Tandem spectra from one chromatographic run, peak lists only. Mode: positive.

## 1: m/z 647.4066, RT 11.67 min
peak 226.9555 I=98
peak 227.1685 I=53
peak 294.9450 I=51
peak 335.2171 I=96
peak 349.1238 I=56
peak 362.9277 I=64
peak 405.1921 I=115
peak 423.2010 I=256
peak 424.2112 I=51
peak 461.2503 I=118
peak 462.2530 I=48
peak 517.9277 I=49
peak 535.3251 I=999
peak 536.3282 I=273
peak 537.3387 I=88
peak 591.3809 I=90
peak 592.3966 I=73
peak 644.8787 I=53

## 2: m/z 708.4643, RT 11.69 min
peak 158.9636 I=91
peak 383.1382 I=153
peak 439.2010 I=375
peak 440.2023 I=112
peak 495.2647 I=999
peak 496.2727 I=544
peak 497.2799 I=90
peak 551.3311 I=401
peak 552.3335 I=136
peak 553.3407 I=98
peak 607.3859 I=172
peak 608.3988 I=135
peak 663.4530 I=539
peak 664.4619 I=342
peak 665.4522 I=95
peak 704.5161 I=249
peak 705.4749 I=89
peak 705.5226 I=86

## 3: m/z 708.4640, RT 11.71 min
peak 363.1702 I=68
peak 383.1432 I=93
peak 439.2044 I=244
peak 440.2082 I=74
peak 441.2181 I=58
peak 495.2683 I=999
peak 496.2727 I=334
peak 497.2726 I=99
peak 551.3304 I=616
peak 552.3364 I=157
peak 607.3947 I=242
peak 608.3926 I=97
peak 663.4556 I=882
peak 664.4575 I=400
peak 665.4544 I=105
peak 704.5097 I=92
peak 705.4711 I=74
peak 705.5099 I=81

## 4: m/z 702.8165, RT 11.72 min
peak 158.9638 I=308
peak 226.9518 I=917
peak 362.9271 I=496
peak 430.9150 I=999
peak 479.2586 I=312
peak 495.2677 I=269
peak 498.9065 I=312
peak 551.3264 I=172
peak 566.8889 I=241
peak 591.3887 I=333
peak 634.8669 I=177
peak 663.4528 I=207
peak 685.4306 I=193
peak 686.4417 I=200
peak 699.4776 I=172
peak 699.9810 I=209
peak 700.5193 I=170
peak 700.8229 I=172

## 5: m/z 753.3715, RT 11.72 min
peak 158.9659 I=93
peak 159.9673 I=58
peak 213.0767 I=67
peak 226.9508 I=151
peak 362.9281 I=73
peak 370.7877 I=72
peak 578.4012 I=60
peak 665.4073 I=76
peak 685.3299 I=61
peak 685.4377 I=999
peak 686.4409 I=535
peak 687.4396 I=324
peak 709.3809 I=86
peak 710.3871 I=84
peak 711.3814 I=152
peak 712.3958 I=129
peak 749.5248 I=102
peak 750.5181 I=165

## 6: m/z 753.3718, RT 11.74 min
peak 226.9516 I=89
peak 294.9311 I=50
peak 315.2308 I=50
peak 362.9344 I=118
peak 385.2166 I=50
peak 482.7735 I=65
peak 669.4960 I=47
peak 685.1385 I=48
peak 685.4359 I=999
peak 686.4409 I=398
peak 687.4399 I=139
peak 689.5367 I=59
peak 709.3835 I=104
peak 710.3851 I=101
peak 711.3846 I=88
peak 749.5222 I=110
peak 750.5099 I=121
peak 751.5074 I=60

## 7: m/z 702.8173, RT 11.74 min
peak 158.9658 I=231
peak 226.9523 I=999
peak 286.1532 I=83
peak 294.9452 I=101
peak 362.9269 I=341
peak 363.9296 I=94
peak 430.9176 I=824
peak 479.2668 I=84
peak 495.2708 I=143
peak 498.8994 I=180
peak 551.3362 I=155
peak 591.3914 I=128
peak 592.4007 I=136
peak 607.3908 I=143
peak 663.4597 I=150
peak 671.4852 I=81
peak 698.9788 I=169
peak 699.4888 I=125

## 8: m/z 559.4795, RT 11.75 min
peak 158.9654 I=586
peak 218.9281 I=573
peak 226.9530 I=999
peak 332.8593 I=586
peak 354.8933 I=626
peak 371.1562 I=493
peak 411.0010 I=559
peak 423.0144 I=493
peak 426.7557 I=519
peak 447.2824 I=519
peak 449.2882 I=480
peak 489.9276 I=559
peak 523.2231 I=506
peak 526.3371 I=559
peak 556.5590 I=480
peak 557.4446 I=813
peak 557.4863 I=826
peak 557.5521 I=533

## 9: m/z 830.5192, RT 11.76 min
peak 158.9641 I=279
peak 226.9520 I=801
peak 255.1139 I=348
peak 277.1098 I=477
peak 286.1425 I=311
peak 295.1215 I=777
peak 306.1685 I=356
peak 334.1705 I=404
peak 352.1758 I=299
peak 374.1621 I=291
peak 430.9171 I=275
peak 607.3470 I=263
peak 657.4204 I=291
peak 710.5321 I=348
peak 718.4518 I=441
peak 719.4736 I=255
peak 770.5561 I=530
peak 828.5635 I=999

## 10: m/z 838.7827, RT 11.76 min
peak 158.9629 I=119
peak 173.0820 I=173
peak 174.0884 I=120
peak 175.1200 I=110
peak 177.1366 I=117
peak 226.9527 I=999
peak 294.9373 I=140
peak 430.9151 I=349
peak 498.9005 I=128
peak 566.8888 I=364
peak 567.8894 I=107
peak 583.2562 I=120
peak 634.8746 I=189
peak 686.4329 I=122
peak 702.8730 I=195
peak 770.8473 I=105
peak 835.5663 I=113
peak 836.5729 I=141

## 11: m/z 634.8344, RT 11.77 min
peak 90.9769 I=156
peak 158.9668 I=678
peak 159.9722 I=78
peak 200.9467 I=87
peak 212.8006 I=109
peak 226.9545 I=999
peak 227.9534 I=102
peak 294.9318 I=121
peak 309.9941 I=116
peak 362.9290 I=535
peak 363.9322 I=94
peak 430.9143 I=511
peak 431.8972 I=82
peak 498.9016 I=201
peak 524.1968 I=100
peak 566.8967 I=134
peak 587.4139 I=83
peak 631.4297 I=80

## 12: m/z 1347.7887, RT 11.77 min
peak 133.9870 I=44
peak 226.9504 I=58
peak 409.3355 I=41
peak 483.3980 I=40
peak 605.3295 I=39
peak 634.8929 I=41
peak 666.8246 I=39
peak 685.4355 I=999
peak 686.2416 I=40
peak 686.4377 I=487
peak 687.4394 I=159
peak 703.4492 I=56
peak 716.9788 I=46
peak 727.4685 I=43
peak 824.5072 I=41
peak 937.7530 I=42
peak 974.8324 I=43
peak 1074.7144 I=47

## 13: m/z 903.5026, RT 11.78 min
peak 226.9523 I=730
peak 362.9246 I=210
peak 498.9033 I=243
peak 503.2486 I=473
peak 504.2523 I=196
peak 521.2535 I=197
peak 522.2672 I=171
peak 537.2466 I=252
peak 538.2588 I=781
peak 539.2596 I=415
peak 565.2449 I=552
peak 566.2437 I=397
peak 581.2720 I=222
peak 606.2418 I=184
peak 607.2471 I=355
peak 625.2687 I=999
peak 626.2656 I=274
peak 634.8839 I=256

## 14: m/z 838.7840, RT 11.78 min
peak 158.9654 I=190
peak 173.0800 I=114
peak 175.0972 I=93
peak 175.1254 I=143
peak 226.9535 I=999
peak 362.9243 I=165
peak 430.9143 I=269
peak 498.9026 I=137
peak 566.8943 I=313
peak 568.9025 I=89
peak 634.8748 I=285
peak 685.4146 I=90
peak 702.8621 I=266
peak 770.8208 I=102
peak 834.5581 I=103
peak 835.5252 I=103
peak 836.5323 I=86
peak 836.5427 I=100

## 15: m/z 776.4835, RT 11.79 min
peak 118.1235 I=229
peak 226.9500 I=999
peak 314.3432 I=229
peak 369.2707 I=239
peak 421.1768 I=229
peak 440.1789 I=276
peak 444.2930 I=245
peak 522.5976 I=323
peak 533.2743 I=250
peak 551.2808 I=338
peak 663.4041 I=432
peak 702.4659 I=271
peak 706.5228 I=234
peak 716.5778 I=271
peak 772.8693 I=323
peak 773.4708 I=234
peak 774.2958 I=328
peak 774.5025 I=333

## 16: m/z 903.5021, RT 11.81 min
peak 226.9524 I=466
peak 362.9228 I=129
peak 503.2462 I=344
peak 521.2553 I=188
peak 537.2488 I=540
peak 538.2576 I=999
peak 539.2594 I=313
peak 565.2430 I=895
peak 566.2504 I=356
peak 581.2780 I=220
peak 582.2755 I=233
peak 606.2460 I=164
peak 607.2525 I=412
peak 608.2564 I=142
peak 625.2649 I=749
peak 626.2662 I=429
peak 838.8240 I=137
peak 885.5534 I=188

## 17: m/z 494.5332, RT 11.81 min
peak 114.0847 I=256
peak 142.9814 I=308
peak 158.9715 I=261
peak 183.2162 I=244
peak 226.9520 I=720
peak 242.2847 I=999
peak 270.3130 I=314
peak 285.0218 I=238
peak 329.3920 I=325
peak 362.9293 I=232
peak 371.4152 I=244
peak 388.2599 I=273
peak 401.2012 I=244
peak 411.1565 I=267
peak 491.3184 I=279
peak 492.1039 I=244
peak 492.4528 I=436
peak 492.6781 I=325

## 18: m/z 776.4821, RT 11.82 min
peak 118.1228 I=268
peak 226.9519 I=458
peak 268.9652 I=345
peak 270.1154 I=291
peak 304.9784 I=309
peak 372.1597 I=303
peak 473.9307 I=303
peak 504.8565 I=280
peak 533.2620 I=553
peak 550.2659 I=291
peak 566.8837 I=345
peak 581.4332 I=280
peak 663.4058 I=999
peak 664.4144 I=660
peak 702.4543 I=286
peak 719.8522 I=273
peak 774.4967 I=351
peak 774.8962 I=404

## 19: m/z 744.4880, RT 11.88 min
peak 187.0759 I=191
peak 223.0984 I=210
peak 226.9546 I=210
peak 233.0795 I=429
peak 251.0923 I=999
peak 262.1462 I=302
peak 269.1046 I=231
peak 290.1375 I=258
peak 308.1537 I=415
peak 460.2690 I=275
peak 463.2379 I=201
peak 515.3423 I=205
peak 575.3565 I=184
peak 632.4161 I=236
peak 684.5196 I=258
peak 685.5233 I=230
peak 687.4791 I=224
peak 742.5228 I=791

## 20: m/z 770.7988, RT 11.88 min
peak 158.9653 I=385
peak 226.9525 I=999
peak 335.2122 I=89
peak 362.7758 I=90
peak 362.8517 I=89
peak 362.9260 I=238
peak 404.9344 I=90
peak 430.9176 I=251
peak 498.9005 I=730
peak 566.8920 I=267
peak 583.3321 I=90
peak 634.8736 I=186
peak 645.4246 I=114
peak 663.4185 I=103
peak 701.3920 I=108
peak 702.8682 I=103
peak 767.6458 I=107
peak 768.5930 I=103

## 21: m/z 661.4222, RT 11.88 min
peak 122.0311 I=245
peak 151.0777 I=224
peak 161.0692 I=219
peak 179.0728 I=258
peak 226.9525 I=517
peak 325.0907 I=224
peak 379.2047 I=320
peak 422.8910 I=228
peak 437.2123 I=486
peak 489.3112 I=320
peak 495.2597 I=224
peak 546.3594 I=289
peak 549.3446 I=999
peak 550.3423 I=403
peak 551.3358 I=267
peak 629.9205 I=241
peak 658.4952 I=403
peak 659.4993 I=224

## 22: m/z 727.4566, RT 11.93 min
peak 661.4630 I=124
peak 662.4652 I=61
peak 685.4346 I=999
peak 686.4373 I=440
peak 687.4419 I=155
peak 688.4398 I=46

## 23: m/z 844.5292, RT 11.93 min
peak 226.9524 I=244
peak 272.1699 I=107
peak 273.1440 I=90
peak 282.1548 I=128
peak 300.1569 I=125
peak 318.1745 I=216
peak 346.1654 I=269
peak 362.9251 I=148
peak 364.1761 I=200
peak 587.3512 I=110
peak 612.4147 I=80
peak 670.4426 I=173
peak 722.5356 I=87
peak 731.4426 I=125
peak 782.5470 I=169
peak 783.4214 I=82
peak 783.5669 I=225
peak 842.5717 I=999

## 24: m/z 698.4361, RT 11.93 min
peak 158.9650 I=155
peak 226.9521 I=999
peak 242.9286 I=109
peak 294.9374 I=136
peak 300.8946 I=92
peak 364.9371 I=90
peak 383.1554 I=100
peak 402.3584 I=92
peak 427.3174 I=90
peak 430.9142 I=529
peak 498.9068 I=188
peak 558.8654 I=90
peak 566.8871 I=581
peak 614.8798 I=111
peak 631.4534 I=96
peak 634.8881 I=169
peak 657.1249 I=115
peak 686.6521 I=96

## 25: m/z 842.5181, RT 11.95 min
peak 158.9639 I=275
peak 226.9547 I=999
peak 227.9567 I=242
peak 300.1620 I=401
peak 328.1534 I=251
peak 346.1660 I=694
peak 347.1733 I=235
peak 362.9333 I=291
peak 430.9123 I=448
peak 566.8848 I=561
peak 587.3536 I=223
peak 610.4092 I=298
peak 702.8707 I=251
peak 722.5391 I=227
peak 782.5533 I=354
peak 783.5620 I=464
peak 784.5613 I=223
peak 839.6183 I=232

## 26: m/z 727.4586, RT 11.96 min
peak 226.9543 I=33
peak 659.4857 I=38
peak 661.4634 I=213
peak 662.4663 I=108
peak 663.4698 I=31
peak 685.4340 I=999
peak 686.4367 I=480
peak 687.3619 I=32
peak 687.4445 I=121

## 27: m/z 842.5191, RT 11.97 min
peak 158.9624 I=332
peak 226.9534 I=822
peak 226.9849 I=223
peak 282.1540 I=353
peak 300.1613 I=263
peak 318.1696 I=361
peak 346.1633 I=999
peak 347.1678 I=344
peak 364.1774 I=321
peak 498.9155 I=227
peak 566.8856 I=255
peak 670.4318 I=378
peak 671.4231 I=221
peak 702.8639 I=455
peak 723.5429 I=236
peak 730.4338 I=366
peak 782.5502 I=440
peak 783.5527 I=610

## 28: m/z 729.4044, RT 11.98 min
peak 158.9653 I=54
peak 179.0715 I=64
peak 225.0761 I=121
peak 226.9533 I=104
peak 320.8728 I=77
peak 430.9196 I=75
peak 489.3240 I=55
peak 601.4376 I=54
peak 658.5116 I=68
peak 659.4924 I=55
peak 661.4629 I=597
peak 662.4722 I=201
peak 663.4771 I=109
peak 685.4341 I=999
peak 686.4410 I=817
peak 687.4414 I=216
peak 688.4391 I=81
peak 727.5036 I=314

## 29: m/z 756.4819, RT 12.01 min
peak 158.9639 I=416
peak 226.9509 I=911
peak 321.1864 I=551
peak 338.9674 I=384
peak 430.9135 I=504
peak 446.3505 I=392
peak 584.4005 I=504
peak 645.4099 I=408
peak 647.4465 I=671
peak 685.4206 I=399
peak 693.4819 I=440
peak 696.5243 I=528
peak 711.3842 I=368
peak 724.4568 I=360
peak 727.4705 I=368
peak 753.5530 I=999
peak 753.6080 I=536
peak 754.7545 I=352

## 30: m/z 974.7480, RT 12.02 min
peak 158.9639 I=183
peak 226.9523 I=999
peak 228.9554 I=127
peak 294.9432 I=280
peak 362.9252 I=345
peak 364.9311 I=90
peak 406.2480 I=90
peak 430.9153 I=328
peak 466.5396 I=100
peak 566.8856 I=175
peak 702.8589 I=151
peak 703.8719 I=112
peak 770.8453 I=238
peak 771.8362 I=103
peak 837.4694 I=90
peak 837.5231 I=87
peak 838.8316 I=112
peak 972.6763 I=185

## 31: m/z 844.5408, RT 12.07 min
peak 151.0409 I=118
peak 216.1028 I=143
peak 226.9547 I=237
peak 272.1691 I=206
peak 294.9387 I=141
peak 318.1657 I=139
peak 346.1645 I=372
peak 364.1792 I=137
peak 527.3268 I=143
peak 611.4142 I=131
peak 730.4533 I=133
peak 734.5092 I=153
peak 782.5514 I=165
peak 783.5647 I=315
peak 784.5631 I=172
peak 787.5395 I=141
peak 842.5740 I=999
peak 842.7102 I=153

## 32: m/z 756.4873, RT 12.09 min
peak 226.9526 I=195
peak 228.1407 I=244
peak 256.1320 I=350
peak 274.1430 I=540
peak 302.1397 I=280
peak 303.1451 I=197
peak 317.1748 I=356
peak 320.1519 I=677
peak 321.1566 I=242
peak 362.9347 I=168
peak 472.2671 I=291
peak 532.2943 I=200
peak 584.3915 I=999
peak 585.3953 I=251
peak 644.4101 I=394
peak 696.5201 I=772
peak 697.5194 I=350
peak 698.5234 I=205

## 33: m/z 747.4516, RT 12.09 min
peak 226.9565 I=564
peak 244.2366 I=263
peak 251.0906 I=317
peak 269.0959 I=311
peak 362.9287 I=714
peak 449.8864 I=263
peak 517.4291 I=295
peak 615.3891 I=274
peak 683.5250 I=258
peak 687.4706 I=258
peak 688.4996 I=558
peak 706.9789 I=290
peak 709.3613 I=269
peak 710.4970 I=285
peak 744.5372 I=999
peak 744.8124 I=274
peak 745.5401 I=741
peak 745.8383 I=403

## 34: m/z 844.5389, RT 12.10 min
peak 158.9658 I=219
peak 226.9519 I=518
peak 300.1689 I=158
peak 318.1732 I=187
peak 328.1586 I=127
peak 346.1703 I=304
peak 430.9043 I=146
peak 517.2842 I=125
peak 559.3521 I=117
peak 610.4203 I=154
peak 670.4280 I=169
peak 671.4636 I=179
peak 730.4515 I=117
peak 782.5401 I=212
peak 784.5841 I=254
peak 838.8325 I=133
peak 841.6631 I=181
peak 842.5764 I=999

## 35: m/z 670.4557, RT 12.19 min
peak 158.9645 I=605
peak 226.9545 I=999
peak 260.0804 I=274
peak 322.8975 I=264
peak 362.9296 I=756
peak 428.2383 I=409
peak 430.9201 I=476
peak 446.2512 I=631
peak 498.9051 I=321
peak 500.9026 I=259
peak 545.8633 I=254
peak 558.3742 I=895
peak 559.3851 I=362
peak 566.8851 I=248
peak 627.7979 I=238
peak 629.3710 I=238
peak 631.4785 I=243
peak 668.6129 I=331

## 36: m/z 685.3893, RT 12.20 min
peak 135.0558 I=333
peak 158.9620 I=630
peak 185.1155 I=376
peak 226.9521 I=999
peak 227.9522 I=572
peak 284.2336 I=304
peak 294.9320 I=362
peak 362.9175 I=528
peak 412.1107 I=319
peak 428.9411 I=304
peak 496.2838 I=340
peak 520.9396 I=326
peak 532.4863 I=304
peak 588.2889 I=304
peak 593.6399 I=362
peak 639.0999 I=333
peak 659.3326 I=311
peak 664.4455 I=355

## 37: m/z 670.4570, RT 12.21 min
peak 106.0639 I=118
peak 158.9641 I=164
peak 159.0046 I=112
peak 226.9539 I=200
peak 304.1597 I=110
peak 316.1193 I=154
peak 334.1263 I=134
peak 362.9262 I=356
peak 368.1519 I=118
peak 428.2415 I=174
peak 430.9160 I=308
peak 446.2538 I=999
peak 447.2561 I=220
peak 498.9000 I=142
peak 558.3774 I=971
peak 559.3860 I=377
peak 560.3818 I=120
peak 668.6268 I=212

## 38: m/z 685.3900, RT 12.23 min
peak 136.1102 I=666
peak 161.0161 I=608
peak 179.1209 I=608
peak 216.9346 I=811
peak 264.9275 I=579
peak 311.2957 I=594
peak 348.2578 I=710
peak 378.9102 I=666
peak 379.9149 I=652
peak 447.9344 I=753
peak 448.9059 I=608
peak 453.1812 I=637
peak 522.5988 I=796
peak 573.3339 I=666
peak 681.7448 I=623
peak 682.6284 I=623
peak 683.4313 I=999
peak 683.6323 I=608

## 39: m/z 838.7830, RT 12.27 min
peak 158.9662 I=251
peak 209.1669 I=81
peak 226.9535 I=999
peak 294.9456 I=87
peak 309.2483 I=77
peak 362.9303 I=108
peak 430.9157 I=243
peak 498.9057 I=151
peak 566.8926 I=371
peak 567.8947 I=133
peak 581.2301 I=91
peak 634.8863 I=197
peak 634.9645 I=75
peak 702.8706 I=456
peak 703.8641 I=89
peak 704.8609 I=84
peak 770.8566 I=140
peak 835.5622 I=89

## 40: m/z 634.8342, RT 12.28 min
peak 156.9882 I=84
peak 158.9641 I=739
peak 175.1555 I=82
peak 223.1250 I=104
peak 226.9528 I=999
peak 228.9577 I=82
peak 271.1475 I=93
peak 294.9472 I=141
peak 362.9294 I=746
peak 364.9349 I=112
peak 367.4151 I=88
peak 430.9149 I=622
peak 433.9388 I=97
peak 498.9038 I=254
peak 499.9197 I=130
peak 620.6935 I=90
peak 632.5134 I=82
peak 632.5494 I=121

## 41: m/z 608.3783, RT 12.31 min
peak 158.9616 I=560
peak 219.7720 I=613
peak 243.9378 I=706
peak 263.1578 I=599
peak 265.9677 I=693
peak 269.3147 I=533
peak 282.3169 I=999
peak 294.9552 I=613
peak 362.9304 I=932
peak 509.5272 I=533
peak 520.5774 I=826
peak 539.9277 I=573
peak 551.5930 I=533
peak 605.3038 I=866
peak 605.4255 I=573
peak 605.8565 I=640
peak 606.4955 I=799
peak 606.6461 I=959

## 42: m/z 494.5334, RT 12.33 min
peak 159.1047 I=500
peak 197.8507 I=662
peak 226.2512 I=524
peak 226.9527 I=999
peak 233.9615 I=512
peak 242.2879 I=762
peak 243.2950 I=637
peak 254.2901 I=574
peak 270.3051 I=449
peak 357.1490 I=474
peak 359.3339 I=487
peak 362.9296 I=549
peak 381.7856 I=474
peak 408.1198 I=649
peak 409.3994 I=474
peak 491.7162 I=687
peak 492.4182 I=512
peak 492.5612 I=786

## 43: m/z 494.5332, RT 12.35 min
peak 90.9781 I=388
peak 158.9642 I=500
peak 226.2063 I=379
peak 226.9521 I=370
peak 239.9570 I=379
peak 242.2847 I=500
peak 243.2861 I=361
peak 244.2832 I=398
peak 270.3162 I=999
peak 294.9452 I=379
peak 420.4061 I=416
peak 425.1403 I=453
peak 452.4973 I=342
peak 459.0547 I=361
peak 471.7936 I=361
peak 492.3874 I=342
peak 492.5492 I=647
peak 492.7275 I=407

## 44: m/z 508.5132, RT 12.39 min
peak 225.2200 I=361
peak 226.9556 I=485
peak 234.2664 I=399
peak 254.2342 I=542
peak 256.2628 I=675
peak 257.2706 I=999
peak 268.1409 I=438
peak 273.7921 I=361
peak 275.1077 I=475
peak 284.2948 I=390
peak 341.3729 I=380
peak 371.1690 I=647
peak 372.1738 I=399
peak 442.1698 I=418
peak 443.0114 I=380
peak 466.5351 I=438
peak 479.4420 I=475
peak 506.5777 I=637

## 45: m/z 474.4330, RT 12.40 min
peak 132.9891 I=595
peak 200.9557 I=999
peak 243.1247 I=524
peak 270.9805 I=428
peak 279.1264 I=464
peak 336.8467 I=666
peak 336.9198 I=512
peak 364.7877 I=428
peak 380.9973 I=452
peak 391.2551 I=547
peak 407.1401 I=476
peak 469.8510 I=464
peak 471.3341 I=726
peak 471.5349 I=416
peak 472.3175 I=892
peak 472.3599 I=666

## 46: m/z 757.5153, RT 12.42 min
peak 200.9510 I=385
peak 236.1467 I=417
peak 252.9222 I=472
peak 320.1508 I=731
peak 413.2307 I=401
peak 431.2511 I=888
peak 472.2550 I=385
peak 517.4072 I=393
peak 533.3383 I=401
peak 544.3754 I=661
peak 561.3786 I=527
peak 601.4581 I=409
peak 644.4124 I=550
peak 645.4535 I=865
peak 647.4844 I=558
peak 712.3912 I=999
peak 713.3806 I=409
peak 727.5323 I=464

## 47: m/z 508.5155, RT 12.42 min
peak 179.0970 I=396
peak 208.2096 I=368
peak 256.2650 I=698
peak 270.3192 I=377
peak 282.3177 I=396
peak 284.2858 I=999
peak 318.8023 I=330
peak 326.3480 I=349
peak 371.1645 I=311
peak 398.0913 I=358
peak 404.9426 I=424
peak 439.1502 I=905
peak 465.2250 I=424
peak 470.3215 I=387
peak 489.7993 I=339
peak 492.5013 I=405
peak 505.3985 I=321
peak 505.5164 I=584

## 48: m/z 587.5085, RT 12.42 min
peak 200.9481 I=569
peak 213.0796 I=584
peak 216.9200 I=645
peak 263.1295 I=707
peak 265.1641 I=553
peak 289.1536 I=553
peak 410.4439 I=645
peak 452.1694 I=584
peak 475.4717 I=645
peak 477.3440 I=599
peak 518.3356 I=553
peak 519.0472 I=799
peak 541.5583 I=830
peak 553.3909 I=799
peak 553.8966 I=645
peak 583.8948 I=799
peak 584.5298 I=615
peak 584.8602 I=999

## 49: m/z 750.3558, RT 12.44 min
peak 200.9538 I=37
peak 214.1617 I=41
peak 263.1327 I=38
peak 685.4362 I=40
peak 693.3456 I=85
peak 694.3546 I=69
peak 695.3594 I=54
peak 709.3802 I=999
peak 710.3860 I=543
peak 711.2061 I=45
peak 711.3813 I=536
peak 712.3824 I=264
peak 713.3774 I=76
peak 718.5684 I=38
peak 746.8582 I=99
peak 747.5258 I=44
peak 747.8516 I=125
peak 748.5827 I=53

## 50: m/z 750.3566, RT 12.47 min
peak 226.9546 I=38
peak 693.3503 I=37
peak 694.3552 I=32
peak 709.3819 I=999
peak 710.3840 I=533
peak 711.3831 I=487
peak 712.3832 I=176
peak 713.3856 I=64
peak 746.8593 I=56
peak 747.8438 I=111

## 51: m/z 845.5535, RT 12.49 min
peak 161.0951 I=509
peak 226.9501 I=928
peak 235.1018 I=509
peak 242.9261 I=732
peak 279.0863 I=830
peak 338.1996 I=553
peak 371.1732 I=589
peak 430.9260 I=740
peak 523.5886 I=553
peak 543.3149 I=518
peak 569.8984 I=509
peak 673.4706 I=562
peak 674.4694 I=607
peak 733.5002 I=518
peak 783.5828 I=919
peak 841.6909 I=526
peak 843.6118 I=999
peak 843.6738 I=732

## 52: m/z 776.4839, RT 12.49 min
peak 158.9635 I=471
peak 200.9509 I=471
peak 226.9556 I=459
peak 258.1524 I=296
peak 267.0958 I=476
peak 345.1599 I=279
peak 349.9126 I=262
peak 417.0147 I=424
peak 439.1492 I=262
peak 473.0833 I=436
peak 474.0774 I=465
peak 522.5906 I=436
peak 529.1298 I=290
peak 663.4011 I=442
peak 751.8948 I=262
peak 773.3536 I=999
peak 773.8409 I=459
peak 774.3701 I=349

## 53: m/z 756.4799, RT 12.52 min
peak 216.9064 I=53
peak 226.9371 I=71
peak 430.8854 I=52
peak 584.3789 I=33
peak 585.4258 I=32
peak 624.8113 I=35
peak 697.2547 I=31
peak 710.3353 I=52
peak 711.2184 I=49
peak 711.3325 I=999
peak 712.0732 I=37
peak 712.3320 I=673
peak 713.3366 I=225
peak 714.3204 I=67
peak 715.3376 I=46
peak 753.3637 I=71
peak 753.4430 I=36
peak 756.4741 I=137

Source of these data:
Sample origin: Cyanobacteria
Acquired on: maXis
Preparation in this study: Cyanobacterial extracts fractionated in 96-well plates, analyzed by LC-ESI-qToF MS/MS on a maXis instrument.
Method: LC-ESI-qToF MS/MS, maXis
Study: Cyanobacteria
